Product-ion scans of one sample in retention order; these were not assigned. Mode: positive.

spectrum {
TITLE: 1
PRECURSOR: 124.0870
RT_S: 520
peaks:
123.0829   0.04; 123.9733   0.04; 124.0161   0.01; 124.0588   0.17; 124.0872   1.00
}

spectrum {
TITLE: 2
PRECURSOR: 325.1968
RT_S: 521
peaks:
112.0872   0.72; 165.0736   0.74; 167.1526   0.51; 181.1290   0.59; 203.1360   1.00; 213.0186   0.72; 256.2733   0.66; 269.1433   0.87
307.1884   0.47; 307.2690   0.97; 322.8165   0.50; 323.3208   0.91
}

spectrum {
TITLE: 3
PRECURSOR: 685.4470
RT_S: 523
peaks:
102.0410   0.12; 115.0781   0.34; 117.0937   0.43; 146.1158   0.13; 163.1499   0.14; 175.1328   1.00; 231.1436   0.12; 233.1813   0.38
247.1698   0.12; 291.2090   0.13; 299.2534   0.12; 309.2222   0.19; 339.2856   0.14; 350.2504   0.11; 406.2784   0.21; 639.4765   0.21
650.4926   0.13; 683.4855   0.24
}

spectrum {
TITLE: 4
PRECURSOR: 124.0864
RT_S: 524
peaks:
123.0794   0.07; 124.0884   1.00; 124.4976   0.02
}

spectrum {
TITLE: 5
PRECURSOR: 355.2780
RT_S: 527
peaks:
107.0448   0.05; 148.0632   0.09; 163.1138   0.06; 211.8658   0.04; 222.0353   0.11; 243.1992   0.08; 278.2353   0.07; 279.2383   0.11
353.2539   0.16; 353.3643   0.11; 355.2814   1.00
}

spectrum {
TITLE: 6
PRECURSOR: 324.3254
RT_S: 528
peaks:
91.0494   0.14; 117.0846   0.11; 212.1925   0.14; 213.1303   0.11; 224.1580   0.08; 234.2179   0.03; 259.1885   0.03; 295.7797   0.04
304.1982   0.10; 306.3287   0.10; 307.2964   0.08; 307.3280   0.09; 322.2698   0.06; 324.3219   1.00
}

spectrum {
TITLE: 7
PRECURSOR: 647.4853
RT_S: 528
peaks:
95.0853   0.11; 114.0946   0.12; 291.1870   0.15; 300.2167   0.09; 313.2757   0.13; 335.1938   0.17; 335.2377   0.11; 337.1030   0.31
339.2890   0.19; 365.2801   0.15; 367.2480   0.16; 382.2624   0.10; 557.3688   0.16; 627.4659   0.09; 629.4890   0.19; 645.4648   0.32
645.5255   0.10; 647.4856   1.00
}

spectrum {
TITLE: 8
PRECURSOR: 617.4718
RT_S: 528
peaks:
123.0493   0.29; 124.0906   0.54; 151.0813   0.36; 171.1096   0.37; 195.1029   0.72; 249.1470   0.30; 267.1629   0.31; 303.1731   0.40
305.2488   0.51; 322.2444   0.43; 333.1595   0.37; 335.2255   1.00; 336.2228   0.38; 391.2515   0.30; 433.3330   0.33; 579.5181   0.36
615.3932   0.59; 615.4767   0.85
}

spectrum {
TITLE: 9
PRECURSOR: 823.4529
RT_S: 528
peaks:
93.0687   0.47; 224.2453   0.33; 234.1388   0.36; 251.1232   0.37; 251.1889   0.34; 287.1380   0.39; 295.2292   0.32; 327.2232   0.36
355.0371   0.37; 380.2197   0.34; 409.3102   0.32; 461.1946   0.35; 525.3469   0.37; 547.3516   0.35; 615.4972   0.41; 693.3124   0.37
821.4034   0.49; 821.4509   1.00
}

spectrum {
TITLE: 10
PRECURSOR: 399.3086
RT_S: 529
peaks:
91.0480   0.09; 137.1323   0.15; 191.1653   0.14; 274.2046   0.13; 298.1971   0.05; 338.3395   0.08; 339.3214   0.14; 379.3292   0.09
397.2588   0.11; 397.3769   0.14; 399.3030   1.00
}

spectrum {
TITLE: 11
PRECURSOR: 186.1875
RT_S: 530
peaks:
185.1151   0.27; 186.1509   0.17; 186.1897   1.00
}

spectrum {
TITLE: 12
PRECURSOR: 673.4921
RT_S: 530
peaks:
125.1384   0.04; 143.0867   0.04; 149.0913   0.04; 154.1257   0.05; 177.1331   0.06; 202.1248   0.06; 208.1405   0.04; 225.1032   0.04
272.1830   0.04; 292.2116   0.05; 295.2226   0.05; 296.1699   0.05; 328.3072   0.05; 335.2259   0.10; 394.2940   0.05; 412.7642   0.04
671.4707   0.07; 673.4984   1.00
}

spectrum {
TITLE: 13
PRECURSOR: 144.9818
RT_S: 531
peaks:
103.9388   0.10; 103.9584   0.26; 121.9667   1.00
}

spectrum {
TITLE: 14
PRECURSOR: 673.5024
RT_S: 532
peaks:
101.0737   0.40; 142.1293   0.37; 157.1241   0.37; 167.1367   0.34; 201.1429   0.32; 259.1553   0.45; 277.2079   0.34; 278.1435   0.35
300.1805   0.40; 312.2581   0.40; 335.2236   0.44; 354.2094   0.43; 389.2588   0.41; 396.2949   0.33; 574.4133   0.40; 670.4671   0.46
671.4871   1.00; 671.5159   0.99
}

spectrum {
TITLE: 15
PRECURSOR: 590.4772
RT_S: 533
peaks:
95.0865   0.10; 99.0833   0.09; 192.1329   0.24; 208.1301   0.09; 210.1499   0.22; 221.1426   0.09; 237.1960   0.10; 277.2239   0.09
290.1870   0.09; 307.1887   0.09; 308.2272   0.34; 309.2072   0.10; 312.2299   0.09; 337.2378   0.13; 419.3451   0.09; 491.3607   0.10
588.4018   0.09; 590.4855   1.00
}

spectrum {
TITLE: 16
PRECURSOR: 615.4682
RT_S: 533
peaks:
81.0698   0.13; 150.1308   0.15; 159.1075   0.13; 205.1630   0.13; 227.1582   0.14; 228.1652   0.13; 243.2155   0.12; 276.1614   0.16
277.2196   0.14; 319.2623   0.17; 321.2375   0.15; 322.2968   0.17; 331.1862   0.14; 361.2325   0.15; 475.3490   0.17; 613.4337   0.28
613.4753   0.33; 615.4679   1.00
}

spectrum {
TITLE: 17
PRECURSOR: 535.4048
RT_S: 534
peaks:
100.0823   0.15; 109.0963   0.17; 113.0927   0.15; 153.0994   0.14; 159.1014   0.17; 166.1255   0.14; 167.0668   0.17; 211.2007   0.16
251.2017   0.19; 263.1609   1.00; 264.1699   0.24; 279.2266   0.16; 348.2286   0.19; 381.2516   0.19; 441.3730   0.21; 533.1751   0.16
533.4138   0.78; 535.4024   0.37
}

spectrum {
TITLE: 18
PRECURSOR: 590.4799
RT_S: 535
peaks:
119.0835   0.15; 149.1301   0.17; 164.1043   0.16; 177.1190   0.14; 189.1083   0.30; 192.1411   0.27; 235.1692   0.15; 261.2241   0.17
263.2557   0.13; 277.2267   0.13; 306.2699   0.14; 308.2119   0.19; 310.1997   0.23; 333.1679   0.15; 335.2516   0.14; 587.4252   0.19
588.4867   0.13; 590.4749   1.00
}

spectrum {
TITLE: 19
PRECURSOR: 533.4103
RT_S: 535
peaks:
121.1032   1.00; 173.0835   0.49; 177.1293   0.44; 191.1792   0.47; 208.2094   0.45; 227.1165   0.45; 237.1798   0.42; 251.2105   0.73
252.2094   0.54; 254.0664   0.59; 254.1982   0.45; 261.2230   0.85; 263.1555   0.59; 270.2375   0.42; 279.2283   0.63; 332.2645   0.45
515.4072   0.55; 516.4011   0.55
}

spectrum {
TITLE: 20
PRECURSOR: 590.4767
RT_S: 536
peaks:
173.0531   0.21; 189.0761   0.20; 211.0996   0.31; 211.1402   0.43; 273.1814   0.19; 290.1895   0.18; 293.2153   0.35; 305.2583   0.19
308.2182   0.29; 309.2148   0.18; 309.2516   0.37; 333.1960   0.19; 339.1849   0.26; 556.3597   0.18; 587.4277   0.22; 587.5027   0.27
588.4081   0.19; 590.4829   1.00
}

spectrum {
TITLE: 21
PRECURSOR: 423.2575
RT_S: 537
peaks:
82.9827   0.15; 95.0753   0.14; 95.0854   0.16; 180.9912   1.00; 199.9612   0.12; 207.0192   0.16; 210.2090   0.15; 215.1390   0.13
217.1561   0.12; 237.0547   0.38; 261.1585   0.12; 285.2287   0.13; 293.1236   0.24; 367.1837   0.19; 385.2314   0.12; 421.3464   0.18
421.4418   0.17; 423.2544   0.46
}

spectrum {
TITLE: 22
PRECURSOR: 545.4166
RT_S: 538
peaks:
163.1330   0.51; 197.1870   0.53; 208.1348   0.63; 241.1535   0.56; 242.2101   0.44; 246.1454   0.41; 248.1653   0.50; 250.2328   0.49
262.1561   0.43; 263.1989   0.61; 264.1823   0.50; 265.2339   0.98; 289.1648   0.46; 317.1675   0.49; 317.2018   1.00; 337.0790   0.63
416.3486   0.41; 446.3924   0.60
}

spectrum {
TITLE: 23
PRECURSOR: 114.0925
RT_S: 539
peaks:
113.0523   0.17; 114.0942   1.00; 114.4369   0.05
}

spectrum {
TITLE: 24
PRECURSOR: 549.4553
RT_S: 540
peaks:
117.0920   0.29; 171.0922   0.24; 173.1142   0.40; 189.1141   1.00; 195.1389   0.31; 233.1738   0.24; 237.2215   0.46; 265.2125   0.30
277.1892   0.33; 277.2183   0.69; 295.1615   0.24; 295.2254   0.63; 296.2256   0.29; 377.3540   0.29; 547.4087   0.33; 547.4463   0.28
547.4734   0.28; 549.4501   0.47
}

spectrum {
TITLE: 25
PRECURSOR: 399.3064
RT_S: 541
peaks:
108.0831   0.20; 151.1288   0.16; 165.1630   0.14; 177.1180   0.15; 233.1515   0.15; 235.8562   0.06; 260.1800   0.09; 283.2689   0.13
299.1481   0.25; 338.3557   0.22; 397.3946   0.32; 399.3117   1.00
}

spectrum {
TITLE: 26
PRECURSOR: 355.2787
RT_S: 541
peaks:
114.1387   0.09; 163.0710   0.04; 226.9665   0.08; 227.0437   0.03; 310.2025   0.07; 337.1542   0.13; 338.2269   0.11; 353.2340   0.07
353.2960   0.11; 355.2825   1.00
}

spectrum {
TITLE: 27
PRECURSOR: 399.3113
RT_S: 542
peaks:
147.1000   0.18; 163.0732   0.21; 275.2770   0.15; 298.2659   0.22; 397.1946   0.15; 397.3660   0.22; 399.3110   1.00
}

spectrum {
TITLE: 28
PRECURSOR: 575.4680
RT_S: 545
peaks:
99.0854   0.11; 109.1001   0.15; 135.1151   0.12; 179.1493   0.09; 189.0970   0.09; 261.1040   0.11; 277.2109   0.13; 278.2062   0.10
291.1953   0.16; 293.3139   0.09; 296.2030   0.11; 308.2259   0.10; 337.0917   0.16; 365.0887   0.11; 403.3541   0.17; 432.3828   0.11
573.4503   1.00; 575.4653   0.24
}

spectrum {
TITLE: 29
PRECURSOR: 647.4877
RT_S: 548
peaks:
97.1036   0.16; 151.0374   0.20; 165.1173   0.22; 192.1391   0.23; 219.1393   0.16; 281.1837   0.20; 313.2735   0.17; 335.2288   0.16
337.1024   0.49; 339.2466   0.20; 489.3350   0.16; 559.2922   0.15; 559.3958   0.66; 560.2769   0.21; 560.3696   0.21; 629.4146   0.20
629.4722   0.27; 647.4913   1.00
}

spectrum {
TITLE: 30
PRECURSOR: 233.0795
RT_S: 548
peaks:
232.1089   0.03; 233.0262   0.13; 233.0798   1.00
}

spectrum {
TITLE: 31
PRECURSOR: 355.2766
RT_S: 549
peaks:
187.1442   0.63; 203.0987   1.00; 222.0635   0.94; 247.2290   0.58; 353.0930   0.97
}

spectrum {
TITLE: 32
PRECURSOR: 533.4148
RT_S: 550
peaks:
109.1009   0.16; 131.0826   0.11; 151.1284   0.11; 157.0900   0.15; 183.1755   0.13; 185.1624   0.22; 195.1483   0.11; 208.0549   0.17
213.1666   0.11; 251.2275   0.12; 252.1829   0.16; 266.2534   0.12; 269.2036   0.13; 280.2155   0.11; 333.2570   0.11; 459.3809   0.13
531.3995   0.17; 533.4212   1.00
}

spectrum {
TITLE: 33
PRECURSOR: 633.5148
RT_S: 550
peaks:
115.0821   0.20; 179.1416   0.21; 204.1523   0.19; 227.1331   0.41; 243.1717   0.24; 277.2178   0.67; 278.2274   0.22; 339.2926   0.40
351.2639   0.38; 353.2673   0.26; 385.3097   0.21; 534.4299   0.19; 615.4278   0.23; 615.4962   0.60; 616.5051   0.41; 631.4089   0.20
631.4856   0.74; 633.5081   1.00
}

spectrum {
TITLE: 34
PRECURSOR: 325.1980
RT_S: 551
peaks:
95.0463   0.89; 159.8040   0.28; 195.0977   0.86; 209.1408   0.77; 246.2276   1.00; 268.1410   0.47
}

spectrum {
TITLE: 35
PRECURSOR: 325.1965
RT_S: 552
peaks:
140.1783   0.02; 178.1088   0.07; 193.0707   0.11; 209.1228   0.03; 323.1440   0.06; 325.1952   1.00
}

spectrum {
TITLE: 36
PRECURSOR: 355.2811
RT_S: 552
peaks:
169.2012   0.09; 170.1256   0.14; 277.2085   0.14; 301.2065   0.07; 320.2939   0.11; 336.3148   0.10; 353.2669   0.09; 355.2795   1.00
}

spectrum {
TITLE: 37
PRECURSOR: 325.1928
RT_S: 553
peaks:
125.0508   0.26; 171.1078   0.32; 207.1199   0.92; 262.2101   1.00; 321.3047   0.56; 323.1726   0.82; 323.2459   0.94
}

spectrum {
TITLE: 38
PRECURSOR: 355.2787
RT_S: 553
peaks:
222.0116   0.77; 222.0469   0.41; 223.1371   0.80; 320.2392   0.95; 337.2790   0.75; 340.3226   0.72; 353.0594   0.72; 353.2268   1.00
}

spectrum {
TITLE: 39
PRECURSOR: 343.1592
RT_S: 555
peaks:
105.0303   0.15; 162.9154   0.10; 163.0384   0.10; 163.0739   1.00; 164.0760   0.08; 165.0741   0.12; 296.3082   0.15; 327.2002   0.16
341.2786   0.13
}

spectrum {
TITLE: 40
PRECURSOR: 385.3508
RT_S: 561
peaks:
97.0714   0.18; 109.0624   1.00; 110.0691   0.28; 125.1408   0.32; 129.1371   0.17; 159.1222   0.28; 171.1137   0.29; 190.1425   0.34
231.1781   0.24; 255.1631   0.24; 277.1755   0.24; 338.3286   0.12; 340.0671   0.13; 367.2152   0.15; 367.3514   0.50; 368.3555   0.23
383.1986   0.25; 383.3243   0.27
}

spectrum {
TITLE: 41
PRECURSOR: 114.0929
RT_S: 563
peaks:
113.0687   0.08; 114.0672   0.19; 114.0910   1.00
}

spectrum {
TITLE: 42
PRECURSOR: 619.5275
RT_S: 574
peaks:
99.0872   0.17; 135.1238   0.18; 138.1093   0.16; 235.1737   0.18; 237.1682   0.16; 244.9250   0.15; 261.2237   0.19; 320.1835   0.19
351.2860   0.26; 353.3136   0.17; 387.2369   0.19; 409.2741   0.22; 545.3943   0.15; 592.3940   0.16; 601.3206   0.25; 601.5134   0.69
602.5258   0.52; 619.5187   1.00
}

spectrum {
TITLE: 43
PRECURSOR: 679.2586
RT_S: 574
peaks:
91.0468   0.07; 227.0928   0.08; 227.1248   0.06; 277.1111   0.09; 282.2942   0.07; 283.2674   0.17; 337.0751   0.15; 337.1056   0.49
338.0660   0.07; 338.1029   0.14; 365.0872   0.12; 365.1406   1.00; 366.1375   0.19; 369.2934   0.08; 411.2432   0.07; 494.3975   0.06
676.4796   0.15; 676.6119   0.09
}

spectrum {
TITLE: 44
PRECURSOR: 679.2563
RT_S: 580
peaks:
125.0650   0.07; 155.1055   0.08; 173.1182   0.07; 254.2131   0.08; 264.2743   0.12; 281.2347   0.06; 337.0001   0.06; 337.1107   0.59
338.0999   0.07; 365.0183   0.06; 365.1410   1.00; 366.1466   0.15; 419.3658   0.09; 420.2640   0.06; 426.3014   0.08; 634.9365   0.06
676.5880   0.06; 677.4352   0.06
}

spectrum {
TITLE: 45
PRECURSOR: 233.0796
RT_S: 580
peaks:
233.0758   1.00; 233.1228   0.03
}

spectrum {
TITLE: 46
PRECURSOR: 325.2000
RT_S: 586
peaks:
96.0873   0.19; 249.1802   0.11; 252.1690   0.12; 307.2280   0.13; 323.0983   0.05; 323.2166   0.15; 325.1953   1.00
}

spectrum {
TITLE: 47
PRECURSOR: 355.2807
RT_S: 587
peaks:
97.1035   1.00; 182.0832   0.64; 277.2060   0.47; 301.1797   0.91; 341.2220   0.24; 341.2654   0.18; 352.2250   0.70
}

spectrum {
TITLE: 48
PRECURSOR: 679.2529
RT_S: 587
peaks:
135.1161   0.06; 158.1180   0.06; 187.1474   0.05; 241.8606   0.05; 254.2070   0.05; 306.2117   0.04; 333.1748   0.06; 337.1038   0.65
338.1024   0.08; 365.0767   0.05; 365.1371   1.00; 366.1400   0.12; 367.1447   0.06; 425.2528   0.05; 505.3911   0.06; 561.3927   0.06
561.4211   0.04; 677.5328   0.08
}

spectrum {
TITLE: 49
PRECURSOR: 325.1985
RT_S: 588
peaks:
137.0015   0.11; 177.1436   0.15; 180.1071   0.12; 202.2383   0.04; 271.1729   0.10; 276.1266   0.04; 280.0583   0.07; 323.2631   0.07
325.1996   1.00
}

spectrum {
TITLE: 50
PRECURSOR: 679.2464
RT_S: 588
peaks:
277.2025   0.04; 337.1028   0.37; 338.1052   0.12; 365.0476   0.05; 365.1373   1.00; 366.1452   0.29; 662.6000   0.04; 677.5365   0.16
}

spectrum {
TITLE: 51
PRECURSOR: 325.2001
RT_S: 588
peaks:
243.1325   0.62; 261.8670   0.47; 261.9028   0.68; 268.1391   0.51; 309.2130   0.59; 323.2383   1.00
}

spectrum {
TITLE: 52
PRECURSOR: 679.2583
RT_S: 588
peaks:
170.1107   0.04; 337.0548   0.04; 337.0986   0.36; 338.1131   0.13; 365.1365   1.00; 366.1379   0.46; 367.0849   0.04; 453.2401   0.05
561.4130   0.04; 677.5201   0.09
}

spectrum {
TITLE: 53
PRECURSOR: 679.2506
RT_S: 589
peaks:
172.1456   0.04; 244.9514   0.06; 253.1410   0.05; 282.2858   0.05; 337.0334   0.08; 337.1085   0.60; 338.1049   0.18; 365.1353   1.00
366.1364   0.29; 367.1461   0.05; 677.5345   0.10
}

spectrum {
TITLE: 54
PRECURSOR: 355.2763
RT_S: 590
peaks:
245.2321   0.70; 264.2203   0.84; 283.1636   1.00; 295.1658   0.98; 345.0891   0.28; 353.2545   0.78
}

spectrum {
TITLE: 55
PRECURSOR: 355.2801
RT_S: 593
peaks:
107.0777   0.84; 152.9053   0.25; 155.0329   0.32; 198.1093   0.53; 222.0526   0.71; 286.1505   0.56; 336.2519   1.00; 340.1691   0.62
}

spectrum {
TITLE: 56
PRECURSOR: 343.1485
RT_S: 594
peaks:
104.9839   0.17; 105.0317   0.14; 109.0759   0.14; 163.0729   1.00; 164.0564   0.26; 164.0753   0.20; 181.1216   0.13; 246.2295   0.28
268.7070   0.08; 309.2051   0.10; 341.2271   0.13; 341.2613   0.20
}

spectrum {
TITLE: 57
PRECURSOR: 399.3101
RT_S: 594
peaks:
291.1428   0.07; 337.1053   0.06; 371.6533   0.06; 397.2729   0.08; 397.3191   0.04; 399.3090   1.00
}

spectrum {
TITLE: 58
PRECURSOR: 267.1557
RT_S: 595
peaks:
208.1219   0.95; 265.1358   1.00
}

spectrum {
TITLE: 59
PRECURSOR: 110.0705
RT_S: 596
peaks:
90.5036   0.20; 99.5091   0.70; 108.4857   0.12; 108.5194   0.39; 110.0685   1.00
}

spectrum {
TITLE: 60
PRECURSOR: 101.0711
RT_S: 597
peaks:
101.0237   0.19; 101.0526   0.25; 101.0745   1.00; 101.3054   0.05
}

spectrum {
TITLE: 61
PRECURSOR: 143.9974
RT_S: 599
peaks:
98.9856   0.20; 104.0130   0.14; 105.0357   0.36; 108.9569   0.15; 113.9668   0.13; 115.9602   0.28; 116.9613   0.12; 117.9811   0.14
118.9636   0.18; 119.0056   0.19; 120.9801   0.17; 121.9646   1.00; 122.0170   0.14; 132.9704   0.17; 133.9675   0.17; 143.9957   0.11
}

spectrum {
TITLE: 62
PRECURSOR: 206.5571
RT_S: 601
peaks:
105.0323   1.00; 106.0351   0.13; 109.1117   0.07; 125.9555   0.06; 125.9833   0.10; 126.9736   0.11; 144.0007   0.10; 161.9989   0.07
181.0371   0.05; 182.9795   0.08; 183.0028   0.06; 189.1074   0.07; 194.1277   0.04; 195.0188   0.07; 198.9889   0.04
}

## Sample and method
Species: Homo sapiens
Instrument: maXis
Method: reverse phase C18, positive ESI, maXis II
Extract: 80% methanol
Material: skin swab
Clinical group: deceased
Treatment: decomposition of donor body outdoors
Study: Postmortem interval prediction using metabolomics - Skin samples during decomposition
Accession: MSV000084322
